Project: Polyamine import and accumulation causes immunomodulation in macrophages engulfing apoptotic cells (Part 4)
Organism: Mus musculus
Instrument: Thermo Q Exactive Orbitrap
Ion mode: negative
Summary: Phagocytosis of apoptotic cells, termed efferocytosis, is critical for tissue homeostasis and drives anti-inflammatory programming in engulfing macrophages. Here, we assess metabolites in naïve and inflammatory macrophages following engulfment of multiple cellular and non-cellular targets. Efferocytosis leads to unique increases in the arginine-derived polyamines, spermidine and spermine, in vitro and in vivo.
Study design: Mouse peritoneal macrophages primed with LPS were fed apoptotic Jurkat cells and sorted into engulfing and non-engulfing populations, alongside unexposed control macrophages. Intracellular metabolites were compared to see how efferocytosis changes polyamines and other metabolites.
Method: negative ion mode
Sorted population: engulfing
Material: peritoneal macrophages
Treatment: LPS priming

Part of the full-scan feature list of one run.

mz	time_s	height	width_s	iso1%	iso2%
147.055	117	8.1e3	14	-	-
818.591	117	9.6e4	8	54	13
524.299	117	6.7e4	3	32	-
429.179	117	5.9e4	12	30	-
578.346	117	5.8e4	3	32	-
830.591	117	5.0e4	9	46	-
844.607	117	3.9e4	9	58	-
99.007	117	2.8e4	5	-	-
469.283	117	1.7e4	5	-	-
153.029	117	1.4e4	5	-	-
120.037	117	8.5e3	4	-	-
788.544	118	1.2e5	9	43	15
804.575	118	1.0e5	10	54	15
564.330	118	7.6e4	3	32	-
468.288	118	5.2e4	14	-	-
369.020	118	4.1e4	10	-	-
357.122	118	3.9e4	11	-	-
497.167	118	3.3e4	6	-	-
443.195	118	2.9e4	11	44	-
389.274	118	2.6e4	14	-	-
383.174	118	2.0e4	7	-	-
367.160	118	1.7e4	10	-	-
126.995	118	1.4e4	2	-	-
212.978	118	1.4e4	8	-	-
297.280	118	1.3e4	6	-	-
583.380	118	1.3e4	4	-	-
812.543	118	1.1e4	7	-	-
267.109	118	1.1e4	8	-	-
84.950	118	9.7e3	6	-	-
453.270	118	1.4e5	16	-	-
489.277	118	3.9e4	3	-	-
197.013	118	1.3e4	3	-	-
96.044	118	8.2e3	8	-	-
297.047	119	2.0e4	2	-	-
444.142	119	1.3e4	10	-	-
135.970	119	1.1e4	8	-	-
130.991	119	8.2e3	2	-	-
391.288	119	1.5e4	9	-	-
174.886	119	1.0e4	7	-	-
94.924	119	9.1e3	4	-	-
185.154	119	7.2e3	3	-	-
352.205	120	6.9e4	12	-	-
405.267	120	4.4e4	2	-	-
454.273	120	3.7e4	16	-	-
407.265	120	3.1e4	38	-	-
838.559	120	1.9e4	9	-	-
357.246	120	9.3e3	8	-	-
403.324	120	8.2e3	9	-	-
89.034	120	6.3e3	4	-	-
419.151	120	3.0e4	16	-	-
237.149	120	1.3e4	2	-	-
421.148	120	1.3e4	10	-	-
365.163	120	1.4e5	13	22	-
286.202	120	1.7e4	2	-	-
137.890	120	1.6e4	15	-	-
92.926	120	1.2e4	5	-	-
760.513	120	9.6e3	4	-	-
455.267	120	8.4e3	12	-	-
168.077	120	8.2e3	9	-	-
223.028	121	1.5e5	2	-	-
467.286	121	1.5e5	38	-	-
305.197	121	1.1e5	13	17	-
240.058	121	1.1e5	2	-	-
241.056	121	7.0e4	2	-	-
411.169	121	4.6e4	12	25	-
519.390	121	3.5e4	13	-	-
465.304	121	2.1e4	2	-	-
224.027	121	2.1e4	2	-	-
285.065	121	1.9e4	2	-	-
361.278	121	1.5e4	9	-	-
403.252	121	1.3e4	9	-	-
489.146	121	1.3e4	7	-	-
786.528	121	1.2e4	8	-	-
392.309	121	1.0e4	14	-	-
405.304	121	9.7e3	8	-	-
795.923	121	8.5e3	4	-	-
136.890	121	1.1e5	15	-	-
132.899	121	1.8e4	15	-	-
159.938	121	7.5e3	3	-	-
420.152	121	7.4e3	8	-	-
160.955	122	1.6e4	2	-	-
135.893	122	4.2e4	14	-	-
425.185	122	3.1e4	11	31	-
403.288	122	2.0e4	16	-	-
520.392	122	1.5e4	17	-	-
243.196	122	1.4e4	2	-	-
162.952	122	9.0e3	2	-	-
227.165	123	1.7e5	3	13	-
449.294	123	7.5e3	9	-	-
841.502	123	5.3e4	2	-	-
313.238	123	1.4e4	3	-	-
867.516	124	7.5e4	3	54	-
191.107	124	1.4e4	3	-	-
817.502	124	2.2e4	2	-	-
487.418	124	1.8e4	2	-	-
473.217	124	1.5e4	3	-	-
459.202	124	1.1e4	2	-	-
241.180	124	8.0e3	5	-	-
311.223	124	6.7e3	5	-	-
843.517	125	3.6e4	3	49	-
